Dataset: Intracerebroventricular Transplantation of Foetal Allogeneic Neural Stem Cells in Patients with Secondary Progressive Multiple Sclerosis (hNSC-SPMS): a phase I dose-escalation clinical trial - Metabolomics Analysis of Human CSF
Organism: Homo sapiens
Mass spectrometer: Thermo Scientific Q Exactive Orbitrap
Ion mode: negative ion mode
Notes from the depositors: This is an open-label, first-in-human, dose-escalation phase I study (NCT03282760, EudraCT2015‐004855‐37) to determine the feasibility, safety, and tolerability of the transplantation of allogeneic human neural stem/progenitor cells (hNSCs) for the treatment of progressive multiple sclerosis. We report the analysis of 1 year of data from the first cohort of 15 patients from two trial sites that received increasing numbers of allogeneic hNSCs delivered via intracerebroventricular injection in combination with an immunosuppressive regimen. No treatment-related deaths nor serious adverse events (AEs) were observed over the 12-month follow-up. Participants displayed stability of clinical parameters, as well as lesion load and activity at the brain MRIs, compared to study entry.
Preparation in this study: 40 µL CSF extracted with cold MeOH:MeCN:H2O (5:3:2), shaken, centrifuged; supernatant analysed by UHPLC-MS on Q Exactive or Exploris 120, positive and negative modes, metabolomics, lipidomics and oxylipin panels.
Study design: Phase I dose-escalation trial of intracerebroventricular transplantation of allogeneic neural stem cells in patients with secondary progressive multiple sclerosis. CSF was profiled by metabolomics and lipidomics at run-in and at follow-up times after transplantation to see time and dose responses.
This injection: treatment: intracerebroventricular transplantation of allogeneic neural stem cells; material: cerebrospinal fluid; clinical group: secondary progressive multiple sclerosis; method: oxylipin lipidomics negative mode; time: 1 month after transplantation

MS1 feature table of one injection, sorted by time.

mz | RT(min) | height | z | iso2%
613.5418 | 5.52 | 4.7e4 | 1 | -
643.0860 | 5.52 | 4.3e4 | 1 | 37
429.1950 | 5.52 | 2.8e4 | - | -
607.3471 | 5.52 | 2.4e4 | - | -
297.2437 | 5.53 | 1.1e5 | 1 | -
585.3654 | 5.53 | 9.9e4 | 1 | -
443.3016 | 5.53 | 6.9e4 | 1 | -
717.4439 | 5.53 | 3.2e4 | 1 | -
583.0278 | 5.53 | 2.4e4 | - | -
352.2860 | 5.53 | 2.3e4 | - | -
655.0683 | 5.54 | 3.9e4 | - | -
656.0690 | 5.54 | 3.0e4 | - | -
613.0761 | 5.54 | 2.6e5 | 1 | 37
649.0547 | 5.54 | 6.4e4 | 1 | 70
659.0821 | 5.54 | 4.0e4 | - | -
433.0300 | 5.54 | 3.6e4 | - | -
301.0232 | 5.55 | 3.3e5 | - | -
373.0633 | 5.55 | 3.1e5 | - | -
497.0930 | 5.55 | 1.5e5 | 1 | 51
282.9949 | 5.55 | 9.0e4 | - | -
302.0221 | 5.55 | 4.6e4 | - | -
557.0598 | 5.56 | 1.7e5 | 1 | 66
739.0876 | 5.56 | 1.4e5 | 1 | 59
723.1278 | 5.56 | 1.0e5 | 1 | 35
721.1295 | 5.56 | 9.2e4 | - | -
722.1302 | 5.56 | 8.8e4 | - | -
387.0975 | 5.56 | 7.8e4 | 1 | -
163.0606 | 5.56 | 3.3e4 | - | -
490.9963 | 5.57 | 2.3e5 | 1 | 25
457.3174 | 5.57 | 2.2e5 | 1 | -
734.0964 | 5.57 | 1.4e5 | 1 | 50
446.0851 | 5.57 | 1.1e5 | - | -
785.0929 | 5.57 | 8.5e4 | 1 | 47
649.0347 | 5.57 | 6.0e4 | - | -
775.1841 | 5.57 | 5.5e4 | 1 | 35
755.1333 | 5.57 | 4.9e4 | 1 | 48
775.1473 | 5.57 | 4.0e4 | - | -
760.1162 | 5.57 | 3.6e4 | - | -
641.1076 | 5.57 | 3.4e4 | 1 | -
627.0557 | 5.57 | 3.3e4 | - | -
776.1484 | 5.57 | 3.2e4 | 1 | -
740.1219 | 5.57 | 3.2e4 | - | -
525.3049 | 5.57 | 3.1e4 | - | -
561.0542 | 5.57 | 2.8e4 | - | -
747.1176 | 5.57 | 2.2e4 | - | -
463.0956 | 5.57 | 2.2e4 | - | -
761.1328 | 5.57 | 2.8e5 | 1 | 49
611.1150 | 5.57 | 6.8e4 | 1 | 37
657.0471 | 5.57 | 6.0e4 | 1 | 51
759.1149 | 5.57 | 4.3e4 | - | -
748.1464 | 5.57 | 3.8e4 | 1 | -
613.3957 | 5.57 | 2.6e4 | - | -
525.0787 | 5.57 | 2.5e4 | - | -
122.0347 | 5.57 | 2.3e4 | - | -
480.3098 | 5.58 | 9.1e4 | 1 | -
729.0874 | 5.58 | 2.3e4 | 1 | -
473.2825 | 5.59 | 3.2e5 | 1 | 6
463.2342 | 5.59 | 6.3e4 | 1 | -
474.1919 | 5.59 | 5.4e4 | - | -
187.1332 | 5.59 | 2.7e4 | - | -
493.0696 | 5.59 | 3.1e5 | 1 | 23
537.1140 | 5.59 | 2.4e5 | 1 | 31
375.0246 | 5.59 | 1.8e5 | - | -
429.1951 | 5.59 | 9.3e4 | - | -
509.0100 | 5.59 | 8.3e4 | - | -
451.0583 | 5.59 | 7.1e4 | - | -
523.0616 | 5.59 | 6.0e4 | - | -
573.0905 | 5.59 | 5.9e4 | - | -
659.5477 | 5.59 | 5.7e4 | - | -
185.1176 | 5.59 | 5.4e4 | - | -
583.1188 | 5.59 | 5.3e4 | 1 | -
411.1581 | 5.59 | 4.8e4 | - | -
302.9851 | 5.59 | 4.6e4 | - | -
377.0211 | 5.59 | 4.1e4 | - | -
627.1466 | 5.59 | 3.7e4 | - | -
257.1758 | 5.59 | 3.6e4 | - | -
215.0922 | 5.59 | 3.2e4 | - | -
474.1616 | 5.59 | 2.5e4 | - | -
269.2486 | 5.59 | 2.4e4 | - | -
139.0059 | 5.60 | 1.3e5 | - | -
227.2013 | 5.60 | 6.3e4 | - | -
213.1491 | 5.60 | 5.4e4 | - | -
421.0300 | 5.60 | 5.2e4 | - | -
519.1034 | 5.60 | 4.3e4 | - | -
628.1473 | 5.60 | 2.9e4 | - | -
269.2124 | 5.60 | 1.2e5 | 1 | -
407.2652 | 5.60 | 1.0e5 | - | -
470.1980 | 5.60 | 7.1e4 | - | -
501.1516 | 5.60 | 5.0e4 | - | -
504.1515 | 5.60 | 3.8e4 | - | -
472.1605 | 5.60 | 3.5e4 | - | -
159.1016 | 5.60 | 2.8e4 | - | -
112.9843 | 5.61 | 2.7e5 | - | -
667.5331 | 5.61 | 9.7e4 | 1 | -
323.2205 | 5.61 | 9.0e4 | - | -
489.2782 | 5.61 | 9.0e4 | 1 | -
101.9324 | 5.61 | 6.1e4 | - | -
368.2471 | 5.61 | 6.1e4 | - | -
241.1808 | 5.61 | 4.2e4 | - | -
156.9800 | 5.61 | 3.6e4 | - | -
208.9757 | 5.61 | 1.3e5 | - | -
393.0702 | 5.62 | 1.4e5 | - | -
378.2757 | 5.62 | 1.3e5 | - | -
653.0886 | 5.62 | 1.0e5 | - | -
375.0598 | 5.62 | 9.2e4 | - | -
173.0810 | 5.62 | 4.7e4 | - | -
359.0836 | 5.63 | 3.2e5 | - | -
282.9948 | 5.63 | 3.0e5 | - | -
537.4173 | 5.63 | 2.9e5 | - | -
281.0158 | 5.63 | 2.4e5 | - | -
639.1274 | 5.63 | 2.3e5 | 1 | -
460.8434 | 5.63 | 2.1e5 | - | -
241.2170 | 5.63 | 2.0e5 | - | -
461.3978 | 5.63 | 2.0e5 | - | -
339.0022 | 5.63 | 1.9e5 | - | -
431.1234 | 5.63 | 1.8e5 | - | -
120.8254 | 5.63 | 1.6e5 | - | -
115.4046 | 5.63 | 1.4e5 | - | -
550.1312 | 5.63 | 1.4e5 | - | -
506.8065 | 5.63 | 1.2e5 | - | -
461.8417 | 5.63 | 1.0e5 | - | -
432.1231 | 5.63 | 1.0e5 | - | -
567.1608 | 5.63 | 1.0e5 | - | -
643.0856 | 5.63 | 9.7e4 | - | -
340.0017 | 5.63 | 7.9e4 | - | -
301.0057 | 5.63 | 7.7e4 | - | -
120.9417 | 5.63 | 7.0e4 | - | -
120.9596 | 5.63 | 6.7e4 | - | -
505.9216 | 5.63 | 3.2e5 | - | -
633.0570 | 5.63 | 3.2e5 | 1 | 56
524.1098 | 5.63 | 3.2e5 | 1 | 27
565.1645 | 5.63 | 2.9e5 | - | -
301.0232 | 5.63 | 2.4e5 | - | -
537.1330 | 5.63 | 2.1e5 | - | -
374.0458 | 5.63 | 1.6e5 | - | -
539.4326 | 5.63 | 1.6e5 | - | -
375.0428 | 5.63 | 1.2e5 | - | -
579.1797 | 5.63 | 1.2e5 | - | -
355.0338 | 5.63 | 1.0e5 | - | -
419.0519 | 5.63 | 9.5e4 | - | -
575.1084 | 5.63 | 8.6e4 | - | -
377.0030 | 5.63 | 6.1e4 | - | -
549.1308 | 5.64 | 2.3e5 | - | -
529.1039 | 5.64 | 1.4e5 | - | -
283.9945 | 5.64 | 7.7e4 | - | -
560.1489 | 5.64 | 9.0e4 | - | -
537.0777 | 5.65 | 1.0e5 | - | -
477.0729 | 5.65 | 7.5e4 | - | -
495.0481 | 5.65 | 7.1e4 | - | -
449.0444 | 5.66 | 1.9e5 | 1 | -
134.8934 | 5.66 | 1.3e5 | - | -
491.0907 | 5.66 | 1.2e5 | - | -
525.0768 | 5.66 | 1.1e5 | - | -
467.3739 | 5.66 | 1.8e5 | 1 | -
508.3072 | 5.66 | 1.6e5 | - | -
566.1633 | 5.66 | 1.4e5 | - | -
383.3164 | 5.66 | 5.9e4 | - | -
195.0143 | 5.66 | 5.1e4 | - | -
187.0967 | 5.66 | 4.1e4 | - | -
481.2995 | 5.67 | 1.4e5 | 1 | -
279.2330 | 5.67 | 1.4e5 | - | -
367.2642 | 5.67 | 8.1e4 | - | -
725.0868 | 5.67 | 2.7e5 | 1 | 92
509.0105 | 5.67 | 1.2e5 | 1 | -
603.0575 | 5.67 | 7.5e4 | - | -
717.1064 | 5.68 | 1.1e5 | 1 | -
485.3495 | 5.68 | 9.7e4 | - | -
734.0952 | 5.68 | 7.4e4 | 1 | 79
707.0762 | 5.69 | 2.9e5 | 1 | 76
300.0430 | 5.69 | 2.6e5 | - | -
164.8206 | 5.69 | 2.4e5 | - | -
312.5058 | 5.69 | 2.3e5 | - | -
136.0467 | 5.69 | 2.2e5 | - | -
672.1478 | 5.69 | 1.8e5 | 1 | 41
167.0192 | 5.69 | 1.8e5 | - | -
211.0458 | 5.69 | 1.6e5 | - | -
581.0501 | 5.69 | 1.5e5 | - | -
301.0408 | 5.69 | 1.1e5 | - | -
445.3332 | 5.69 | 1.1e5 | - | -
490.9984 | 5.69 | 9.9e4 | - | -
243.0532 | 5.69 | 9.8e4 | - | -
169.0336 | 5.69 | 9.6e4 | - | -
582.0500 | 5.69 | 9.3e4 | - | -
241.0388 | 5.69 | 8.1e4 | - | -
222.6832 | 5.69 | 7.8e4 | - | -
227.0216 | 5.69 | 7.8e4 | - | -
210.0659 | 5.69 | 7.4e4 | - | -
265.1476 | 5.69 | 7.4e4 | - | -
207.0872 | 5.69 | 7.3e4 | - | -
238.6768 | 5.69 | 6.7e4 | - | -
713.2026 | 5.69 | 4.9e4 | - | -
391.0914 | 5.69 | 3.8e4 | - | -
699.1863 | 5.69 | 3.3e5 | - | -
700.1868 | 5.69 | 2.5e5 | 1 | 20
285.0650 | 5.69 | 2.1e5 | - | -
499.3648 | 5.69 | 1.5e5 | - | -
239.4459 | 5.69 | 1.3e5 | - | -
223.3763 | 5.69 | 1.3e5 | - | -
225.0073 | 5.69 | 1.2e5 | - | -
746.1186 | 5.69 | 1.1e5 | 1 | -
